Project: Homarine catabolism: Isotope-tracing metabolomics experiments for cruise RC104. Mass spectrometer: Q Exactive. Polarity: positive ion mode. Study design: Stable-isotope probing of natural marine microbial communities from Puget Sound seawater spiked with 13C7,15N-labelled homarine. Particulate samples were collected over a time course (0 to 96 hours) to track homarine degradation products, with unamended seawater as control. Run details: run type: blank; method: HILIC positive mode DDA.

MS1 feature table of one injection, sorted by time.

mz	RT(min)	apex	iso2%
328.2326	1.89	1.2e4	-
380.1586	1.89	1.2e4	-
141.0909	1.89	1.1e4	-
320.2064	1.89	1.1e4	-
342.2118	1.89	8.5e3	-
468.2437	1.91	3.3e4	-
215.1752	1.91	3.3e4	-
171.1378	1.91	1.9e4	-
200.1645	1.91	1.7e4	-
259.1174	1.91	1.6e4	-
169.1222	1.91	1.0e4	-
139.1117	1.91	1.0e4	-
395.2102	1.91	9.2e3	-
498.2542	1.91	8.1e3	-
95.0859	1.94	3.2e4	-
352.1598	1.94	2.7e4	-
440.2123	1.94	2.2e4	-
268.1388	1.94	2.1e4	-
252.9903	1.94	1.8e4	-
328.2591	1.94	1.5e4	-
430.2280	1.94	1.3e4	-
125.0962	1.94	1.2e4	-
121.1013	1.94	1.2e4	-
247.1174	1.94	1.1e4	-
317.1227	1.94	1.1e4	-
165.0909	1.94	1.0e4	-
198.1487	1.94	9.6e3	-
331.1382	1.94	8.1e3	-
176.1433	1.94	7.5e3	-
233.1018	1.97	3.2e4	-
376.1961	1.97	2.8e4	-
272.1853	1.97	2.7e4	-
289.2482	1.97	2.4e4	-
143.1066	1.97	2.2e4	-
236.1126	1.97	1.8e4	-
380.1911	1.97	1.7e4	-
107.0858	1.97	1.4e4	-
271.1175	1.97	1.3e4	-
208.1179	1.97	1.2e4	-
313.1279	1.97	1.1e4	-
